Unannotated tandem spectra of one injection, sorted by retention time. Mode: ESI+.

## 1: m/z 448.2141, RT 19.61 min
ABUNDANT (above 30% of base peak): 105.0674, 107.0850, 119.0901, 121.0636, 155.0674, 260.1351, 283.0679, 319.0939, 345.1485, 346.1579, 431.1960
LESS ABUNDANT (10-30%): 109.0977, 120.0731, 149.1248, 156.0774, 159.1154, 286.1404, 290.1844, 292.0807, 299.3523, 307.1183, 314.0858, 327.1317, 341.0603, 350.1120, 358.1108, 379.2933, 380.1816, 382.1722, 391.1008, 392.1786, 395.2084, 403.1977, 423.7016, 432.3090, 446.1831

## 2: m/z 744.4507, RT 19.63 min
ABUNDANT (above 30% of base peak): 105.0681, 727.4192, 744.4469
LESS ABUNDANT (10-30%): 121.0621, 728.4237
LOW ABUNDANCE (below 10%): 103.0503, 106.0692, 117.0627, 119.0750, 134.0853, 269.1551, 287.1520, 309.1909, 313.1760, 330.3347, 339.1924, 353.2270, 357.1935, 360.1566, 396.3310, 397.2180, 402.0168, 415.2587, 434.2138, 445.2613, 469.1096, 474.1441, 487.2391, 489.2854, 533.3132, 534.3203, 623.3719, 634.3344, 729.4211, 741.2822, 742.4747

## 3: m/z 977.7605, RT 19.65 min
ABUNDANT (above 30% of base peak): 95.0848, 109.1039, 833.6924, 834.6744, 835.6974, 851.6868, 852.6801, 870.7014, 871.7076, 905.7112, 906.7142, 924.7412, 942.7509
LESS ABUNDANT (10-30%): 96.0854, 107.0847, 108.0878, 124.1216, 135.1155, 260.1184, 273.1605, 341.2012, 369.2591, 409.3919, 412.2850, 437.1415, 438.3135, 505.3728, 531.3812, 601.1658, 836.6957, 869.6894, 887.7003, 888.7344, 925.7294, 943.7355, 961.7637

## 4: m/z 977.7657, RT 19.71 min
ABUNDANT (above 30% of base peak): 95.0815, 107.0876, 109.0980, 110.0971, 121.1012, 144.8390, 147.1107, 265.0702, 275.1579, 313.0874, 327.1090, 335.1280, 369.0109, 427.3348, 437.2758, 439.2993, 442.1761, 451.2836, 455.0737, 487.1978, 519.1910, 538.2500, 550.3604, 565.3560, 591.3010, 628.1614, 834.6698, 834.9612, 835.6722, 851.6907, 869.7111, 888.6890, 905.7339, 906.7153, 942.7893, 945.3696

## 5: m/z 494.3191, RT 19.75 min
ABUNDANT (above 30% of base peak): 98.9805, 104.0984, 105.0675, 124.9937, 130.0587, 273.0990, 303.2141, 324.1216, 334.1114, 351.1331, 361.1047, 367.1579, 492.1602, 492.2573
LESS ABUNDANT (10-30%): 109.0952, 110.0715, 111.0351, 123.0736, 128.0824, 271.0912, 305.1912, 311.0626, 319.1824, 320.1074, 323.1015, 330.1031, 363.1372, 421.2418, 430.2411, 452.3246, 461.0960, 463.1133, 464.1870, 465.2744, 475.2462, 478.2505

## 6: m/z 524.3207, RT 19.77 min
ABUNDANT (above 30% of base peak): 105.0692, 121.0622, 264.1038, 266.1208, 294.1225, 364.1225, 403.2263, 493.2525, 507.2970, 521.2414, 522.2414, 522.3933
LESS ABUNDANT (10-30%): 117.0834, 130.0650, 131.0799, 267.1603, 269.1483, 270.1478, 274.0835, 279.1172, 279.2059, 295.1042, 297.1688, 300.0693, 342.1482, 359.1956, 380.2521, 389.1456, 407.2030, 413.0490, 414.1529, 453.3117, 476.2449, 494.2662, 495.2392, 508.3048

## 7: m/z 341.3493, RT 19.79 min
ABUNDANT (above 30% of base peak): 296.2932, 341.3516
LESS ABUNDANT (10-30%): 297.3004
LOW ABUNDANCE (below 10%): 324.2029

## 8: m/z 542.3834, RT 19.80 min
ABUNDANT (above 30% of base peak): 101.0573
LESS ABUNDANT (10-30%): 117.0843, 415.2451, 463.1485, 527.3917
LOW ABUNDANCE (below 10%): 107.0577, 110.0720, 130.0567, 279.1202, 281.1285, 292.1219, 293.0474, 298.2777, 309.1993, 320.0924, 351.2610, 353.2603, 355.2928, 369.1409, 372.1237, 381.1393, 401.1436, 409.2677, 410.2917, 411.1741, 443.0410, 474.1787, 477.3219, 486.4885, 497.3627, 512.3987, 524.2388, 525.3497, 526.3490, 540.1973, 540.3889

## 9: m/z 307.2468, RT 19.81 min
ABUNDANT (above 30% of base peak): 95.0060, 106.0811, 109.1187, 116.0451, 136.0434, 288.0946, 289.1710, 305.2793
LESS ABUNDANT (10-30%): 118.0372, 261.1535, 279.1244, 292.1870

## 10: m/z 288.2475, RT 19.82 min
ABUNDANT (above 30% of base peak): 88.0704, 106.0919, 107.0884, 119.0819, 130.0599, 186.0097, 255.0962, 259.1032, 270.2547, 286.3004
LESS ABUNDANT (10-30%): 121.1072, 140.0971, 243.8344, 262.0786, 271.2061, 272.1939, 286.0246, 286.1291
LOW ABUNDANCE (below 10%): 182.9375, 274.3430, 278.3184, 284.7610

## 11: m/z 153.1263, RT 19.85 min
ABUNDANT (above 30% of base peak): 119.0476

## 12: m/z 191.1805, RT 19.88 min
ABUNDANT (above 30% of base peak): 91.0511, 105.0723, 107.0859, 119.0846, 121.1036
LESS ABUNDANT (10-30%): 92.0498, 93.0769, 95.0801, 103.0528, 104.0640, 120.0850
LOW ABUNDANCE (below 10%): 96.0289, 109.0988, 118.8556, 120.8859, 135.0666

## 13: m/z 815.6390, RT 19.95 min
ABUNDANT (above 30% of base peak): 280.1393, 369.3095, 370.3193, 387.3202, 388.3286, 425.2133, 426.2290
LESS ABUNDANT (10-30%): 294.2428, 326.1544, 327.1487, 351.3038, 357.2867, 371.3234, 389.3190, 405.3315, 410.3117, 427.2387, 502.3100
LOW ABUNDANCE (below 10%): 119.0677, 201.1678, 273.2147, 281.1485, 308.1427, 350.1197, 355.2598, 358.2816, 368.1435, 373.2675, 377.1670, 406.3330, 407.3446, 409.2991, 481.4351, 493.2089, 590.4056, 636.4113

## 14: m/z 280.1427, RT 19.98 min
ABUNDANT (above 30% of base peak): 105.0569, 111.0633, 120.0915, 129.0943, 130.0632, 141.0480, 167.0496, 206.0733, 248.0907, 262.1260, 262.2233, 263.1791
LESS ABUNDANT (10-30%): 124.9863, 130.1740, 133.0087, 234.7334

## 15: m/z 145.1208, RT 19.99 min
ABUNDANT (above 30% of base peak): 112.0174, 113.0247
LESS ABUNDANT (10-30%): 97.9979, 104.0310, 126.0360
LOW ABUNDANCE (below 10%): 117.1008

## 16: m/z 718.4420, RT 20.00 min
ABUNDANT (above 30% of base peak): 280.1436, 326.1482
LESS ABUNDANT (10-30%): 327.1520
LOW ABUNDANCE (below 10%): 281.1488

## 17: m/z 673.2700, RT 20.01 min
ABUNDANT (above 30% of base peak): 348.1320
LESS ABUNDANT (10-30%): 326.1497, 349.1315
LOW ABUNDANCE (below 10%): 117.0949, 142.0683, 255.0829, 280.1481, 285.1027, 291.2123, 303.2071, 316.1109, 327.1538, 347.0890, 350.1235, 351.2096, 379.1074, 390.1433, 390.2617, 416.1838, 464.0093, 501.1464, 508.1471, 657.5015, 658.4869, 671.5024

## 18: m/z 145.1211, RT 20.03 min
ABUNDANT (above 30% of base peak): 112.0160, 113.0257
LESS ABUNDANT (10-30%): 102.0941, 112.9281, 113.8769, 113.9510, 115.0224, 126.0470

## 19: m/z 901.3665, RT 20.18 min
ABUNDANT (above 30% of base peak): 281.0982, 282.0999, 283.1060, 367.1291, 368.1380, 385.1410, 453.1631, 454.1843, 471.1807, 539.2050, 540.2051, 541.2111, 627.2590
LESS ABUNDANT (10-30%): 299.1118, 300.1125, 301.1198, 369.1384, 386.1459, 387.1482, 445.3206, 455.1889, 472.1774, 473.1844, 542.2396, 558.2137, 559.2234, 625.2715, 626.2596, 628.2496, 644.2419, 645.2696, 711.2667, 712.3465, 713.2747, 799.3307, 817.3273

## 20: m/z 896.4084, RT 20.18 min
ABUNDANT (above 30% of base peak): 281.0983, 367.1360, 431.1812, 453.1821, 517.2402, 539.2148, 625.2485
LESS ABUNDANT (10-30%): 155.0737, 299.1103, 327.1336, 345.1470, 346.1531, 347.1570, 385.1400, 385.2800, 432.1963, 449.1826, 450.1985, 451.1949, 471.1882, 518.2338, 519.2304, 536.2432, 557.2197, 603.2587, 604.2479, 643.2577, 690.2939, 691.3273, 709.3027, 711.2976, 729.2902, 795.3317, 797.2972, 815.3192, 881.3976

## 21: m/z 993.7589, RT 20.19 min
ABUNDANT (above 30% of base peak): 95.0823, 107.0804, 317.1722, 516.2979, 849.6626, 850.6785, 851.6880, 867.6899, 868.6949, 885.6844, 886.6875, 887.7050, 903.7116, 904.7109, 922.7236, 958.7815, 976.7509
LESS ABUNDANT (10-30%): 94.0591, 121.1032, 123.1217, 135.1160, 273.2661, 302.1361, 327.2958, 341.3048, 549.3991, 700.4972, 869.6898, 905.8012, 923.6851, 932.9519, 939.7211, 940.7247, 941.7181, 957.7424, 959.7433

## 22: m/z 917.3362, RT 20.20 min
ABUNDANT (above 30% of base peak): 104.1095, 276.1464, 300.0984, 314.1178, 317.1762, 320.7639, 349.0989, 381.2546, 385.1352, 404.0094, 422.1982, 443.2436, 447.2713, 453.2691, 457.2646, 460.0154, 464.4374, 469.1205, 469.2603, 473.2119, 478.2022, 494.3162, 495.1960, 497.3226, 504.1687, 510.1303, 516.3057, 517.3160, 558.2064, 572.2422, 590.2823, 643.2283, 673.5264, 797.2043, 823.0861, 888.4664

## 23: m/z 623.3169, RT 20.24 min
ABUNDANT (above 30% of base peak): 564.2844, 623.3225
LESS ABUNDANT (10-30%): 565.2866
LOW ABUNDANCE (below 10%): 130.0591, 281.0956, 287.1097, 292.0915, 310.0919, 326.0791, 327.0973, 328.1086, 344.0982, 345.1105, 354.1367, 354.3009, 372.0997, 373.0924, 374.1019, 380.2475, 391.2386, 394.2022, 396.1543, 415.2668, 425.2529, 426.2763, 431.2007, 483.1678, 518.3057, 519.2733, 520.2805, 564.4671, 586.2016, 589.2568, 620.2986, 620.9192, 621.4399

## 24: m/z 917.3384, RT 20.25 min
ABUNDANT (above 30% of base peak): 109.1009, 258.0813, 289.0940, 300.1416, 316.0672, 357.1551, 362.2500, 381.2915, 405.2790, 408.2156, 411.2929, 415.0910, 418.2181, 433.2400, 459.3474, 460.3259, 464.2383, 471.1655, 481.2826, 487.2545, 489.1514, 494.3290, 506.0623, 516.3028, 516.3978, 526.2887, 540.2737, 569.4051, 571.3190, 591.1364, 649.0595, 675.2897, 676.4495, 731.3983, 742.3345, 778.3044

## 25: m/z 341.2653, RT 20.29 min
ABUNDANT (above 30% of base peak): 105.0672, 107.0925, 283.2688, 296.2918
LESS ABUNDANT (10-30%): 89.0507, 95.0768, 97.0982, 110.0840, 111.0753, 126.0306, 130.0620, 131.0334, 133.0856, 141.0538, 144.0321, 155.0576, 172.0196, 245.0475, 274.0443, 281.2546, 283.1540, 285.1940, 297.2920, 298.1305, 308.1988, 309.0579, 309.2702, 313.0930, 314.2703, 317.1575, 319.1975, 322.1284, 324.2922, 327.0867, 338.9354, 339.2111

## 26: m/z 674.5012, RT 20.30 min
ABUNDANT (above 30% of base peak): 657.4794, 674.5016
LESS ABUNDANT (10-30%): 117.0923, 291.2134, 349.2600, 658.4724
LOW ABUNDANCE (below 10%): 115.0695, 118.0996, 175.1304, 233.1808, 259.1771, 270.0298, 285.2023, 292.2193, 309.2318, 316.1106, 325.1095, 350.2559, 360.1158, 367.2807, 367.6650, 407.2994, 426.3051, 451.1365, 465.3397, 466.3311, 483.3488, 484.3498, 523.3715, 586.2961, 605.3307, 658.1765, 659.4781, 671.0622, 672.3440, 672.5084

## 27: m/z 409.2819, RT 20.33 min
ABUNDANT (above 30% of base peak): 357.2769, 409.2818
LOW ABUNDANCE (below 10%): 105.0686, 107.0853, 119.0819, 121.0942, 169.0757, 241.0943, 321.2519, 339.2655, 358.2796

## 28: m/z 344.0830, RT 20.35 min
ABUNDANT (above 30% of base peak): 283.2594, 284.2675
LESS ABUNDANT (10-30%): 106.0935, 115.0418, 141.0635, 342.3570
LOW ABUNDANCE (below 10%): 96.0679, 97.0944, 111.0521, 116.0469, 116.1044, 118.0330, 119.0974, 142.0538, 155.0603, 157.0813, 172.0552, 228.0325, 245.0349, 249.2160, 278.1283, 282.2018, 286.1276, 291.2332, 293.1874, 294.8299, 297.2885, 298.9718, 303.0556, 307.2580, 311.2051, 327.0085, 327.1722, 328.2285, 329.1220, 342.2372

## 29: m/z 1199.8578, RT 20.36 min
ABUNDANT (above 30% of base peak): 415.2812, 807.5724, 808.5767
LESS ABUNDANT (10-30%): 357.2776, 416.2832, 785.5880, 786.5945, 809.5754
LOW ABUNDANCE (below 10%): 358.2802, 375.2864, 410.3227, 417.2852, 433.2946, 456.3066, 457.3131, 787.5972

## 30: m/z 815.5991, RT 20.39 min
ABUNDANT (above 30% of base peak): 369.2758, 370.2806, 387.2870, 388.2897
LESS ABUNDANT (10-30%): 405.3012, 406.2999
LOW ABUNDANCE (below 10%): 275.1980, 319.2436, 337.2466, 338.2542, 357.2665, 371.2842, 389.2928, 407.3107, 423.3139, 424.3248

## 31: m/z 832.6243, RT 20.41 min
ABUNDANT (above 30% of base peak): 369.2791, 370.2808, 387.2871, 388.2918, 440.3345, 441.3389
LESS ABUNDANT (10-30%): 371.2835, 405.2954, 406.3061, 442.3410
LOW ABUNDANCE (below 10%): 319.2424, 337.2441, 338.2513, 389.2918, 407.3056, 423.3116, 424.3060, 443.3517, 816.6099

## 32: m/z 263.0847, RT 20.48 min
ABUNDANT (above 30% of base peak): 140.0485, 263.0883
LESS ABUNDANT (10-30%): 141.0462, 167.0602
LOW ABUNDANCE (below 10%): 91.0616, 97.1038, 113.0361, 114.0308, 115.0480, 116.0495, 120.0370, 156.0557, 185.0716, 186.0821, 213.0720

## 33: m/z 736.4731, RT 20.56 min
ABUNDANT (above 30% of base peak): 344.1794
LESS ABUNDANT (10-30%): 329.0764, 345.1847, 347.0908, 357.2601, 413.2643
LOW ABUNDANCE (below 10%): 261.0610, 283.1693, 291.0615, 298.1113, 300.0829, 301.0724, 301.2094, 307.2581, 321.1739, 325.2149, 326.2134, 330.0717, 337.2450, 342.0638, 342.2424, 346.1021, 346.1767, 349.1917, 350.2419, 358.2791, 385.1439, 414.2708, 418.1485, 435.1561, 615.9178, 717.3346, 719.3450, 734.3205, 734.4705, 736.4727

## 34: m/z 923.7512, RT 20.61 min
ABUNDANT (above 30% of base peak): 95.0808, 107.0802, 247.1611, 275.1045, 337.2684, 344.2336, 355.2566, 375.1199, 396.1416, 408.3046, 424.1714, 436.1398, 437.3380, 459.1830, 463.2866, 464.2972, 469.4299, 471.1390, 479.2728, 494.2886, 506.3683, 513.5540, 523.4943, 527.4139, 534.2375, 534.3369, 535.1920, 535.3499, 536.2083, 537.3231, 656.2629, 799.7042, 814.4059, 816.7072, 817.6653, 818.6738

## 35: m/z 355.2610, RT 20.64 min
ABUNDANT (above 30% of base peak): 283.2397
LESS ABUNDANT (10-30%): 91.0490, 284.2412, 301.2423, 337.2405
LOW ABUNDANCE (below 10%): 93.0639, 95.0740, 97.0592, 99.0770, 105.0240, 105.0824, 107.0806, 108.0818, 109.0969, 119.0873, 121.1065, 193.9105, 261.1741, 263.1798, 270.1965, 283.0677, 284.1118, 285.2213, 291.2200, 296.2962, 297.2862, 303.2693, 304.0591, 310.0944, 312.3174, 319.2133, 322.1866, 328.1299, 338.2419, 339.2799, 353.1958

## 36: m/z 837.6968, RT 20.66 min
ABUNDANT (above 30% of base peak): 383.3298, 384.3362, 401.3425, 402.3412, 415.3109
LESS ABUNDANT (10-30%): 366.3269, 403.3406, 406.2770
LOW ABUNDANCE (below 10%): 80.9228, 107.0899, 133.0756, 255.2028, 264.2281, 276.2295, 285.2176, 287.0672, 325.2490, 328.3165, 344.3295, 365.3109, 373.2702, 377.2111, 379.2607, 381.0229, 385.3773, 387.3212, 399.2084, 408.1679, 420.1078, 421.0982, 421.2217, 446.2481, 474.2458, 505.2422, 778.5795, 805.4658

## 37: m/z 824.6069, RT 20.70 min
ABUNDANT (above 30% of base peak): 416.3143, 417.3157, 434.3242
LESS ABUNDANT (10-30%): 323.2655, 324.2680, 341.2956, 435.3290, 436.3207
LOW ABUNDANCE (below 10%): 105.0733, 129.0664, 149.1258, 306.2016, 322.2293, 356.1265, 367.2983, 391.2382, 393.1088, 399.2871, 405.2671, 408.3004, 418.3105, 430.1073, 433.1808, 434.1227, 434.4909, 437.2385, 438.7709, 447.3634, 455.1966, 467.3560, 473.2564, 510.3231, 515.2405, 645.5751, 754.3945, 808.3365

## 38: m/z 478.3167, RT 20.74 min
ABUNDANT (above 30% of base peak): 434.2572, 478.3186
LESS ABUNDANT (10-30%): 405.2221, 435.2489
LOW ABUNDANCE (below 10%): 109.0902, 110.0513, 257.1005, 259.1260, 285.1390, 286.1267, 287.1898, 303.0917, 311.2564, 329.1975, 330.2086, 333.2001, 345.1418, 363.1744, 367.1645, 376.1969, 377.1928, 390.2018, 391.2127, 406.2352, 409.3138, 410.3216, 420.2515, 423.2357, 424.2043, 427.3083, 436.2430, 442.3239, 448.2788, 449.2820, 462.2862, 476.2634

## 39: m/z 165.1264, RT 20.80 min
ABUNDANT (above 30% of base peak): 103.0553, 105.0655
LESS ABUNDANT (10-30%): 93.0517, 121.0536

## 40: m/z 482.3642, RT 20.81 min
ABUNDANT (above 30% of base peak): 97.0617, 115.0713, 117.0882, 125.0109, 368.0788, 409.2898, 436.2538, 450.2708, 465.3348, 466.3486, 467.3394, 480.3211
LESS ABUNDANT (10-30%): 106.0367, 130.0458, 154.0686, 213.0872, 245.0948, 309.2394, 318.1462, 333.2095, 335.1294, 351.2261, 364.0934, 385.2567, 400.2691, 421.2251, 425.1888, 429.3085, 438.1783, 441.2558, 443.3198, 444.3427, 445.3096, 451.1408, 466.2496, 479.3197

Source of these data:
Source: Bacteria (unidentified marine isolate)
Instrument: micrOTOF-Q II
Study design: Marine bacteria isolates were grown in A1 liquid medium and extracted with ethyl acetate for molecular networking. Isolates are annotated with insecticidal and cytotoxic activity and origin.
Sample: insecticidal activity class: C; extract: ethyl acetate; material: bacterial culture extract; medium: A1 liquid medium; method: C18 reverse phase, ESI positive, micrOTOF-Q II
Study: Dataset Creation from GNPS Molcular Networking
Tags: Marine, Bacteria
MassIVE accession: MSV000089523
